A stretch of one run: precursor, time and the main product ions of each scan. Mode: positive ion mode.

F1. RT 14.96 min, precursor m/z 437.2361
#mz | norm. int.
120.9884 | 6
151.0137 | 8
184.8879 | 14
205.1960 | 7
238.1425 | 7
250.1586 | 6
252.8730 | 9
255.0555 | 6
259.0904 | 7
263.0828 | 7
265.8629 | 6
296.2985 | 6
345.2064 | 6
363.3586 | 6
369.2646 | 8
370.2607 | 7
373.3385 | 6
374.2955 | 6
379.2032 | 6
421.3439 | 6
434.3405 | 6
437.2335 | 100

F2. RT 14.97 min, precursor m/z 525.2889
#mz | norm. int.
105.0312 | 6
111.1123 | 6
147.1161 | 6
158.9617 | 8
162.9944 | 7
175.1062 | 7
184.8871 | 9
231.0911 | 6
246.9683 | 6
252.9235 | 8
253.9140 | 6
291.1137 | 6
315.1129 | 6
330.0314 | 6
343.2223 | 6
378.1781 | 6
387.1878 | 6
409.3209 | 6
495.8377 | 7
522.2312 | 6
523.4039 | 7
525.2869 | 100

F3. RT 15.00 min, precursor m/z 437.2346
#mz | norm. int.
80.9700 | 7
111.1215 | 8
123.0766 | 6
137.0988 | 6
140.0683 | 5
141.1290 | 8
145.1097 | 7
175.0036 | 5
184.8855 | 12
186.1199 | 6
193.1871 | 7
226.9589 | 6
241.0840 | 8
252.8806 | 6
313.2384 | 7
336.1953 | 6
346.7920 | 5
391.3056 | 7
395.4729 | 5
396.4222 | 6
401.7473 | 6
437.2328 | 100

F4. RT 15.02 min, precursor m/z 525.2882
#mz | norm. int.
46.9710 | 6
95.0844 | 6
134.0276 | 6
137.1361 | 8
140.0895 | 7
146.9088 | 7
172.0915 | 6
174.9011 | 9
180.0329 | 8
183.9669 | 7
184.8863 | 15
185.8888 | 9
212.0463 | 7
252.8830 | 12
295.0373 | 7
325.1385 | 6
325.8343 | 7
363.2526 | 7
381.2848 | 7
394.2603 | 6
522.5971 | 7
525.2862 | 100

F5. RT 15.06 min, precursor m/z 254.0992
#mz | norm. int.
95.0844 | 10
101.0603 | 12
107.0866 | 12
109.0808 | 12
112.0740 | 16
115.8854 | 10
124.9183 | 11
140.1036 | 12
142.1415 | 10
144.0963 | 14
149.1313 | 9
167.1188 | 15
170.0933 | 14
172.0957 | 100
173.0997 | 11
178.0434 | 13
182.0683 | 10
186.1096 | 13
194.1581 | 13
196.0796 | 13
225.1020 | 12
241.1211 | 9

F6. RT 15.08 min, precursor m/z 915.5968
#mz | norm. int.
140.0683 | 3
216.9225 | 3
224.8813 | 3
226.9505 | 2
251.0965 | 3
312.9782 | 2
320.8694 | 2
345.7717 | 3
369.2593 | 3
370.7926 | 4
435.3478 | 2
446.8282 | 4
504.7772 | 2
531.0856 | 3
665.2283 | 3
753.5524 | 3
754.5449 | 4
794.2888 | 3
818.3562 | 3
890.1380 | 3
913.5778 | 3
915.5999 | 100

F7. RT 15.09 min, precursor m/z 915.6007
#mz | norm. int.
226.9471 | 3
313.8087 | 2
342.8431 | 3
369.8936 | 2
373.2257 | 3
378.8205 | 2
384.8680 | 3
389.2832 | 3
489.3946 | 3
491.3226 | 2
500.7524 | 3
535.2486 | 3
591.0304 | 2
699.2385 | 3
724.9641 | 2
753.5565 | 5
754.5428 | 4
756.9622 | 2
801.9880 | 2
822.8774 | 3
896.3879 | 3
915.6015 | 100

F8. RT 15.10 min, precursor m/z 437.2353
#mz | norm. int.
135.0065 | 5
148.0482 | 6
148.9760 | 5
149.0229 | 5
150.1283 | 5
152.0438 | 5
157.1226 | 5
158.0833 | 5
172.0943 | 6
175.0036 | 5
177.0502 | 6
184.8885 | 17
209.9904 | 5
231.1032 | 5
268.7423 | 5
367.1386 | 5
381.8439 | 5
382.3296 | 5
434.3820 | 5
435.2149 | 8
435.3229 | 6
437.2337 | 100

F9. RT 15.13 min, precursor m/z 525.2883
#mz | norm. int.
110.1005 | 7
135.0790 | 6
138.0547 | 6
138.1388 | 7
150.9893 | 7
164.0188 | 6
184.8892 | 11
214.1210 | 7
217.9953 | 8
219.1120 | 6
252.8715 | 10
301.2153 | 6
334.7972 | 7
345.2507 | 8
351.2117 | 6
363.7528 | 8
387.1761 | 6
522.6010 | 6
523.2686 | 10
523.4734 | 7
523.5918 | 10
525.2887 | 100

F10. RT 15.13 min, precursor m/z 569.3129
#mz | norm. int.
129.1052 | 7
163.0021 | 7
184.8916 | 7
185.8807 | 7
225.0990 | 7
226.9478 | 12
251.1689 | 7
263.1408 | 7
310.8718 | 7
312.3209 | 7
315.0917 | 7
321.1685 | 9
326.2327 | 8
327.2757 | 7
330.8550 | 8
331.3327 | 8
362.2190 | 8
373.2924 | 9
400.7002 | 7
470.5389 | 7
526.4507 | 7
569.3146 | 100

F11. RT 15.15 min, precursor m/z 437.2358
#mz | norm. int.
111.0809 | 8
113.0611 | 8
145.0188 | 7
149.0209 | 12
150.0211 | 8
161.0184 | 7
162.9944 | 12
172.0995 | 10
181.1308 | 8
184.8904 | 21
189.0104 | 7
190.1106 | 7
207.0825 | 6
223.9165 | 6
234.0771 | 9
252.8740 | 7
259.1032 | 6
295.1465 | 7
305.2407 | 7
314.9647 | 7
408.8465 | 8
437.2351 | 100

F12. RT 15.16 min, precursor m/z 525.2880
#mz | norm. int.
91.0536 | 7
109.0995 | 8
117.0309 | 7
184.8882 | 30
184.9496 | 9
197.2280 | 7
252.8766 | 7
263.1730 | 7
279.7995 | 7
301.2116 | 10
337.2932 | 7
375.3268 | 7
441.9544 | 8
456.1837 | 8
457.3010 | 8
477.2547 | 9
477.3112 | 7
522.1857 | 8
522.5947 | 12
523.3492 | 11
523.6052 | 13
525.2868 | 100

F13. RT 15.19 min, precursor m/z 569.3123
#mz | norm. int.
107.9646 | 7
125.1338 | 8
148.0457 | 7
158.9668 | 9
159.0318 | 6
217.0863 | 7
231.1000 | 8
233.0410 | 7
245.1099 | 7
247.0557 | 9
279.0651 | 8
284.2928 | 6
295.1089 | 8
301.2176 | 6
315.1798 | 6
337.2055 | 6
418.9563 | 9
433.3673 | 7
467.2244 | 8
469.3666 | 8
474.2499 | 6
569.3114 | 100

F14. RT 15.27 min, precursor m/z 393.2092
#mz | norm. int.
122.9796 | 9
140.0800 | 8
146.9594 | 9
149.0224 | 27
170.9941 | 11
174.9930 | 13
179.1059 | 9
184.8890 | 17
185.0144 | 9
187.0248 | 9
197.1135 | 11
213.0434 | 9
230.9732 | 9
248.1129 | 8
254.1071 | 9
256.0278 | 10
257.0785 | 9
268.1104 | 9
279.1282 | 12
334.2009 | 9
391.3439 | 9
393.2096 | 100

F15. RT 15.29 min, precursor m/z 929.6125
#mz | norm. int.
205.0508 | 6
268.1235 | 6
299.2828 | 8
320.8698 | 7
321.1649 | 6
369.8936 | 8
382.8855 | 6
383.2707 | 7
394.8289 | 6
422.0217 | 7
450.1242 | 6
456.8377 | 6
474.8044 | 6
558.3018 | 6
583.6117 | 7
608.8350 | 6
649.2980 | 6
767.5604 | 6
803.5874 | 8
842.2404 | 6
866.5029 | 9
929.6186 | 100

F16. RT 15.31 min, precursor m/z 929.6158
#mz | norm. int.
129.1299 | 7
158.9892 | 6
172.0889 | 6
216.9310 | 7
222.2300 | 7
268.1219 | 7
284.8138 | 6
320.8575 | 6
321.8669 | 6
410.8180 | 7
446.7000 | 7
446.8068 | 9
456.7014 | 6
474.7346 | 7
634.0458 | 6
657.4525 | 7
658.6049 | 7
658.6508 | 6
664.8636 | 6
681.0084 | 6
789.7176 | 6
929.6144 | 100

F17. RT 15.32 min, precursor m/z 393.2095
#mz | norm. int.
114.9712 | 10
128.9515 | 8
149.0229 | 9
149.0462 | 10
156.9804 | 9
158.0806 | 10
159.1195 | 17
189.0102 | 9
195.0618 | 14
240.2359 | 13
252.1746 | 10
254.9791 | 10
304.0782 | 9
322.2486 | 9
339.0952 | 10
346.2372 | 10
347.2255 | 10
348.1522 | 15
375.1709 | 12
391.2621 | 11
391.3171 | 9
393.2068 | 100

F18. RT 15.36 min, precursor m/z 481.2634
#mz | norm. int.
98.9829 | 6
126.9864 | 6
144.0653 | 6
149.0683 | 7
172.0945 | 16
172.1205 | 7
184.8854 | 14
186.8904 | 7
207.1084 | 6
228.2295 | 6
254.8241 | 6
257.0278 | 7
257.1139 | 5
285.1619 | 5
308.1233 | 5
324.1896 | 6
350.9438 | 5
378.1630 | 6
433.2189 | 6
435.2279 | 5
479.2418 | 5
481.2603 | 100

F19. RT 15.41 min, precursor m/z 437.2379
#mz | norm. int.
142.0586 | 7
162.9895 | 7
164.9239 | 7
172.9926 | 8
184.8860 | 17
185.8835 | 9
199.0833 | 7
200.8655 | 7
203.0049 | 8
212.0840 | 7
213.0143 | 8
228.9387 | 9
252.8807 | 7
262.8702 | 9
265.9851 | 7
303.1158 | 7
388.7542 | 10
390.2685 | 7
397.8684 | 7
407.8706 | 7
421.8423 | 11
437.2359 | 100

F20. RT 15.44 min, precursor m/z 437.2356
#mz | norm. int.
139.1548 | 7
144.0320 | 5
157.0205 | 6
160.1169 | 8
172.1046 | 5
177.0450 | 5
184.0507 | 6
184.8884 | 9
185.9188 | 6
186.0598 | 6
190.9010 | 6
198.0747 | 5
204.1497 | 8
213.9787 | 6
240.9640 | 5
254.0916 | 6
312.8097 | 6
322.7990 | 6
360.1114 | 5
366.4461 | 7
414.3436 | 5
437.2345 | 100

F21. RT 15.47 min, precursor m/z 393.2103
#mz | norm. int.
107.9667 | 10
117.9618 | 9
133.1018 | 10
135.0744 | 8
140.9850 | 10
149.0165 | 12
151.1505 | 10
160.9731 | 12
169.0206 | 12
169.0465 | 9
172.0999 | 12
174.9895 | 18
181.0532 | 9
184.8908 | 11
199.0916 | 10
235.2403 | 11
270.8515 | 10
272.8803 | 9
313.1589 | 9
332.8179 | 9
391.3057 | 8
393.2135 | 100

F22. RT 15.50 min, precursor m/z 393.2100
#mz | norm. int.
139.0702 | 9
140.0024 | 8
149.0209 | 19
161.0966 | 8
177.0131 | 9
184.8955 | 11
186.1138 | 9
189.0349 | 9
195.1093 | 10
209.0005 | 9
222.8855 | 9
253.0910 | 9
255.0967 | 9
263.9766 | 9
271.1426 | 10
289.1025 | 9
306.2451 | 9
309.1462 | 10
327.1955 | 9
342.0999 | 10
347.1739 | 9
393.2076 | 100

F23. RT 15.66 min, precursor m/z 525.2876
#mz | norm. int.
109.0996 | 13
114.0886 | 7
122.9996 | 8
151.1555 | 7
172.0986 | 8
173.9878 | 7
187.9762 | 9
187.9980 | 10
219.8985 | 9
229.9866 | 9
237.1162 | 9
281.0090 | 8
381.3549 | 10
426.6573 | 9
441.7420 | 8
443.2013 | 7
469.7592 | 11
475.2250 | 7
480.8706 | 8
503.9204 | 9
523.6180 | 7
525.2862 | 100

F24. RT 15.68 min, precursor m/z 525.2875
#mz | norm. int.
109.0975 | 9
130.0851 | 8
131.1346 | 8
145.0476 | 10
153.0800 | 8
172.0920 | 10
187.0262 | 8
188.9941 | 10
249.1036 | 10
273.0020 | 8
327.1778 | 8
345.8643 | 9
358.2089 | 9
376.1748 | 9
388.8286 | 9
401.2139 | 12
410.8307 | 8
442.8372 | 8
455.0215 | 9
472.1878 | 9
523.4633 | 13
525.2894 | 100

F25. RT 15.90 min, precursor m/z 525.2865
#mz | norm. int.
141.0038 | 7
144.0747 | 8
171.9065 | 7
187.0723 | 10
204.0842 | 7
259.8204 | 7
302.1576 | 7
309.0309 | 11
314.7918 | 7
321.0153 | 7
335.2264 | 9
347.1850 | 7
372.8086 | 8
392.2577 | 8
396.7982 | 7
401.8588 | 7
413.2796 | 8
424.1846 | 7
432.7470 | 9
466.7563 | 7
513.6855 | 7
525.2864 | 100

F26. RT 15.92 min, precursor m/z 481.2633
#mz | norm. int.
172.0965 | 10
185.9214 | 12
192.9303 | 10
204.9712 | 14
209.8809 | 10
254.1003 | 11
264.8735 | 10
285.0811 | 14
302.1370 | 11
309.1009 | 10
317.7968 | 10
338.2249 | 10
341.2366 | 10
347.1222 | 10
375.8393 | 11
395.7379 | 11
396.0227 | 14
402.3652 | 10
414.8006 | 12
422.4711 | 10
453.7374 | 10
481.2611 | 100

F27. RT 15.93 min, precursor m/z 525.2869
#mz | norm. int.
168.1148 | 12
184.0289 | 11
211.0691 | 11
302.3755 | 11
305.9114 | 12
318.8076 | 11
333.9285 | 11
335.8528 | 11
356.8443 | 12
380.1832 | 12
385.7693 | 11
390.4097 | 13
403.7500 | 11
414.3432 | 12
414.8006 | 11
418.7390 | 12
443.8038 | 11
466.7092 | 12
479.7551 | 11
496.2212 | 11
523.2675 | 11
525.2865 | 100

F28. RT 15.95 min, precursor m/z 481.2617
#mz | norm. int.
110.8464 | 13
160.9631 | 9
212.0522 | 9
222.9451 | 9
224.0059 | 9
225.2184 | 10
232.9261 | 12
238.1151 | 9
254.8843 | 12
314.9649 | 10
317.8502 | 9
331.1593 | 10
333.8888 | 9
340.2681 | 9
357.3028 | 9
357.7952 | 10
359.8925 | 11
389.8406 | 11
410.7743 | 10
442.0220 | 11
466.2158 | 9
481.2630 | 100

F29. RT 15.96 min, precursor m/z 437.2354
#mz | norm. int.
172.1113 | 11
214.9072 | 11
220.9905 | 11
225.9081 | 10
237.0580 | 13
247.8221 | 10
258.9211 | 11
282.7869 | 12
305.8685 | 11
308.7587 | 11
310.1504 | 11
318.8326 | 10
320.8127 | 10
322.9774 | 10
328.8180 | 10
329.1583 | 10
331.7275 | 10
345.9863 | 10
353.1610 | 10
369.2725 | 10
412.9164 | 11
437.2352 | 100

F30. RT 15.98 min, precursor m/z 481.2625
#mz | norm. int.
159.9619 | 9
172.0944 | 9
174.8617 | 12
215.9575 | 8
230.8888 | 8
241.1305 | 8
264.8625 | 8
265.0987 | 8
266.9142 | 10
303.9365 | 9
319.7951 | 10
348.9394 | 9
365.7613 | 13
367.3254 | 9
382.9091 | 9
383.2904 | 8
402.0345 | 9
407.1363 | 10
411.9071 | 8
416.1297 | 11
431.2270 | 9
481.2621 | 100

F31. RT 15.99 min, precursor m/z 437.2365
#mz | norm. int.
155.9760 | 11
214.9159 | 20
220.8768 | 12
234.0377 | 9
234.9601 | 9
236.9356 | 11
272.9396 | 11
280.9281 | 9
308.8949 | 9
318.8432 | 13
327.2173 | 10
327.3396 | 9
348.3678 | 10
357.3553 | 12
360.7642 | 9
360.8057 | 10
361.2703 | 10
372.3715 | 11
375.1577 | 9
392.9946 | 9
432.3257 | 9
437.2362 | 100

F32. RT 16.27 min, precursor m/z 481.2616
#mz | norm. int.
158.9273 | 11
214.9133 | 11
220.9105 | 13
253.0626 | 18
270.9136 | 10
273.0411 | 10
304.8553 | 10
308.8981 | 10
321.0295 | 11
322.7878 | 11
331.3471 | 11
337.1545 | 12
347.8409 | 10
352.8899 | 11
374.3339 | 11
403.1446 | 10
420.3286 | 10
423.7507 | 10
451.0693 | 11
459.1328 | 11
471.2074 | 11
481.2629 | 100

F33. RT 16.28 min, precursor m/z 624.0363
#mz | norm. int.
393.9706 | 5
477.9895 | 5
540.0039 | 14
558.0160 | 5
622.0287 | 100

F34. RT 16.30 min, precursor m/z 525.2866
#mz | norm. int.
124.0732 | 9
129.0984 | 10
136.0753 | 9
158.9567 | 9
175.9015 | 9
186.9228 | 10
192.9137 | 9
201.0936 | 10
256.1711 | 9
264.9108 | 10
309.1113 | 9
370.6816 | 10
383.8703 | 10
409.1681 | 9
425.1596 | 9
451.0188 | 10
467.7920 | 9
467.9554 | 10
477.8629 | 10
480.2951 | 9
510.1955 | 11
525.2886 | 100

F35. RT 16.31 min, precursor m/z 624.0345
#mz | norm. int.
477.9891 | 6
540.0058 | 14
558.0167 | 6
622.0284 | 100

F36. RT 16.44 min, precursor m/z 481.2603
#mz | norm. int.
120.0796 | 13
172.0943 | 22
174.8984 | 19
198.9823 | 14
224.0474 | 16
244.1773 | 16
247.0902 | 13
253.0704 | 14
267.1057 | 15
285.3161 | 16
287.0648 | 13
307.8056 | 14
316.9964 | 15
371.0070 | 13
373.7650 | 13
377.2549 | 13
385.1410 | 14
396.9963 | 16
431.4248 | 14
440.7521 | 13
477.2070 | 13
481.2597 | 100

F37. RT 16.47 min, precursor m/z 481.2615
#mz | norm. int.
100.0695 | 10
149.0027 | 10
156.9954 | 10
172.0946 | 25
189.0322 | 11
201.1331 | 11
220.9035 | 10
230.8817 | 11
276.1374 | 11
294.0036 | 11
328.8948 | 10
332.8758 | 10
370.4328 | 11
374.9033 | 10
403.1469 | 10
411.7333 | 11
422.1033 | 11
424.3197 | 13
440.4474 | 13
453.2292 | 14
479.7375 | 11
481.2628 | 100

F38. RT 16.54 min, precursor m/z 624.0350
#mz | norm. int.
477.9879 | 8
540.0046 | 15
558.0184 | 5
622.0288 | 100

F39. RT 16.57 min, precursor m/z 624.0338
#mz | norm. int.
477.9897 | 7
540.0067 | 15
558.0176 | 5
622.0287 | 100

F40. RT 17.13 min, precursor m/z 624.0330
#mz | norm. int.
393.9680 | 4
475.9926 | 5
477.9882 | 5
540.0046 | 15
558.0184 | 5
622.0289 | 100

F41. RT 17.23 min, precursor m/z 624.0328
#mz | norm. int.
393.9684 | 4
477.9893 | 8
540.0052 | 13
622.0291 | 100

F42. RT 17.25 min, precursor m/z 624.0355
#mz | norm. int.
477.9879 | 6
540.0060 | 12
558.0156 | 4
622.0291 | 100

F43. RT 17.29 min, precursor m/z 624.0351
#mz | norm. int.
393.9713 | 5
475.9924 | 5
477.9870 | 9
540.0044 | 13
558.0171 | 6
622.0292 | 100

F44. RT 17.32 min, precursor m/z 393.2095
#mz | norm. int.
116.8697 | 4
117.0804 | 4
129.1074 | 4
149.0234 | 11
172.0969 | 7
178.8970 | 4
192.8779 | 4
206.1169 | 5
228.0612 | 5
247.0340 | 4
249.7879 | 4
274.2810 | 4
285.0955 | 4
293.8947 | 5
299.8643 | 4
311.1675 | 4
327.1606 | 4
329.1784 | 8
348.1859 | 5
355.8462 | 5
391.2546 | 4
393.2087 | 100

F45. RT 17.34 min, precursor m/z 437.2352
#mz | norm. int.
106.9365 | 4
129.1007 | 7
151.8601 | 3
153.0308 | 3
167.0443 | 5
182.1113 | 4
190.0394 | 4
201.0204 | 4
212.1129 | 3
233.0322 | 3
234.9733 | 4
297.9673 | 3
318.9389 | 4
329.8690 | 4
331.9591 | 4
333.9068 | 3
368.3661 | 4
369.6797 | 3
379.1182 | 4
395.2201 | 4
415.2379 | 4
437.2351 | 100

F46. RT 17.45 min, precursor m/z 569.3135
#mz | norm. int.
166.1207 | 3
169.1318 | 3
170.0564 | 3
173.1363 | 4
178.1203 | 3
178.8294 | 4
227.0806 | 3
227.1705 | 3
229.0740 | 3
238.1517 | 3
265.1665 | 3
298.1423 | 3
357.2001 | 3
358.9201 | 3
387.6613 | 3
415.0152 | 3
468.2439 | 3
471.3414 | 3
475.8662 | 3
485.2786 | 4
534.7567 | 3
569.3124 | 100

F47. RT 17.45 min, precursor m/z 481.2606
#mz | norm. int.
66.8968 | 6
172.0552 | 5
172.0927 | 8
174.9100 | 7
197.1053 | 5
250.1367 | 5
254.0998 | 12
259.1288 | 5
261.1198 | 6
299.9123 | 6
300.3602 | 6
314.6614 | 5
314.8977 | 6
346.1711 | 5
347.0851 | 5
357.0509 | 6
378.9324 | 5
398.2450 | 6
414.0155 | 5
443.7327 | 6
459.1350 | 6
481.2629 | 100

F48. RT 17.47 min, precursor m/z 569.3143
#mz | norm. int.
81.8722 | 8
129.1002 | 6
152.1395 | 6
163.0300 | 6
172.1040 | 7
262.9507 | 6
281.9417 | 6
287.0042 | 6
300.9876 | 6
336.1335 | 6
337.1041 | 10
348.8651 | 6
362.2154 | 6
367.6721 | 6
414.0024 | 7
427.1459 | 10
451.0570 | 6
468.1577 | 6
479.8202 | 6
509.1994 | 6
530.6003 | 6
569.3120 | 100

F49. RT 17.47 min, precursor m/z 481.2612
#mz | norm. int.
110.0755 | 7
158.9718 | 7
170.9982 | 8
172.0955 | 18
180.8688 | 8
192.9181 | 8
225.0454 | 7
248.9561 | 8
262.8637 | 10
277.0732 | 7
292.0676 | 7
331.2062 | 7
333.9214 | 8
342.8101 | 7
360.0886 | 8
380.2144 | 7
393.1167 | 8
429.2643 | 8
444.5371 | 8
459.3013 | 7
473.2379 | 7
481.2613 | 100

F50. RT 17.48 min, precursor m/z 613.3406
#mz | norm. int.
172.0964 | 12
185.1173 | 11
203.1596 | 11
247.1309 | 11
280.9180 | 13
294.9111 | 12
324.9595 | 12
353.1927 | 11
370.7928 | 11
375.7854 | 12
392.1635 | 14
402.4132 | 13
410.2224 | 12
424.8787 | 11
432.0157 | 11
459.0840 | 15
461.2331 | 11
463.0193 | 11
477.1638 | 11
508.8406 | 11
611.3322 | 23
613.3406 | 100

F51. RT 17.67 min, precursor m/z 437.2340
#mz | norm. int.
101.0703 | 9
113.0716 | 13
157.1101 | 12
164.8957 | 10
174.1498 | 12
182.1139 | 11
185.0550 | 10
206.9624 | 10
211.1355 | 11
233.0624 | 10
255.0714 | 11
275.0584 | 10
296.9216 | 10
304.9317 | 13
310.9243 | 12
317.1486 | 10
318.8891 | 12
321.0190 | 10
335.2411 | 10
375.4501 | 10
375.8816 | 12
437.2348 | 100

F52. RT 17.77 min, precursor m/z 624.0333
#mz | norm. int.
475.9927 | 4
477.9916 | 6
540.0061 | 12
558.0181 | 7
622.0303 | 100

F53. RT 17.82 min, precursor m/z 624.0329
#mz | norm. int.
475.9950 | 4
477.9890 | 5
540.0049 | 15
541.0089 | 4
558.0150 | 5
622.0294 | 100
624.0308 | 5

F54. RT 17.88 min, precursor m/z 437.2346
#mz | norm. int.
99.9900 | 8
108.0452 | 8
135.0443 | 11
155.9536 | 10
158.0832 | 8
171.0345 | 8
181.9234 | 9
197.1247 | 9
204.8942 | 8
240.0943 | 9
284.0817 | 11
285.1246 | 9
286.9333 | 8
295.1924 | 10
327.2242 | 9
332.8576 | 8
341.1960 | 8
346.8591 | 9
349.1768 | 9
356.0148 | 9
395.2910 | 10
437.2328 | 100

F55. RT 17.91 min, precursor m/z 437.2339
#mz | norm. int.
113.8466 | 9
115.0033 | 9
129.9694 | 9
136.9338 | 9
165.0489 | 9
226.0334 | 9
232.8834 | 10
239.9496 | 10
243.0356 | 9
244.9109 | 10
247.0933 | 8
249.1034 | 9
275.1046 | 13
293.1862 | 9
321.9884 | 8
331.2133 | 12
334.9500 | 10
355.7824 | 9
357.1748 | 8
366.1489 | 9
385.8005 | 9
437.2361 | 100

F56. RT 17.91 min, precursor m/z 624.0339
#mz | norm. int.
477.9875 | 6
540.0061 | 15
622.0289 | 100

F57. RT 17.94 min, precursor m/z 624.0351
#mz | norm. int.
393.9682 | 6
455.9853 | 4
477.9898 | 6
540.0053 | 13
558.0145 | 5
622.0293 | 100

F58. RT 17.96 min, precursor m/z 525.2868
#mz | norm. int.
123.0547 | 8
138.0595 | 8
159.0847 | 9
194.9956 | 8
229.1132 | 9
231.0912 | 8
239.1191 | 8
253.1355 | 7
267.9316 | 8
306.9694 | 7
322.0599 | 8
326.2508 | 8
359.0069 | 7
390.0486 | 9
393.0379 | 8
401.3931 | 8
421.7117 | 8
422.0710 | 8
433.8728 | 8
435.0951 | 8
460.3030 | 8
525.2857 | 100

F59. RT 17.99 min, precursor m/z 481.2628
#mz | norm. int.
129.0952 | 9
132.0466 | 11
148.0554 | 8
172.0987 | 20
189.0120 | 8
195.0065 | 9
235.8901 | 10
255.0999 | 9
260.0928 | 8
268.0713 | 10
297.0345 | 10
299.1487 | 8
300.0946 | 8
324.0497 | 9
326.9977 | 8
329.0210 | 8
352.0055 | 8
366.8680 | 8
396.9368 | 8
417.2046 | 8
445.2285 | 8
481.2630 | 100

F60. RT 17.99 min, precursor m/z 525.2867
#mz | norm. int.
172.0947 | 8
191.0793 | 8
197.1247 | 8
240.0789 | 9
241.0778 | 8
249.1817 | 8
251.1247 | 8
277.0068 | 8
296.2505 | 9
299.1108 | 8
309.0553 | 8
314.1748 | 9
331.1470 | 10
349.0059 | 11
366.3124 | 8
387.1838 | 8
389.2360 | 8
410.3953 | 9
429.1733 | 8
429.8984 | 8
445.0901 | 9
525.2877 | 100

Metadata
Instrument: maXis
Run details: run type: blank
Data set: Cave Bacteria Metabolic Profiling
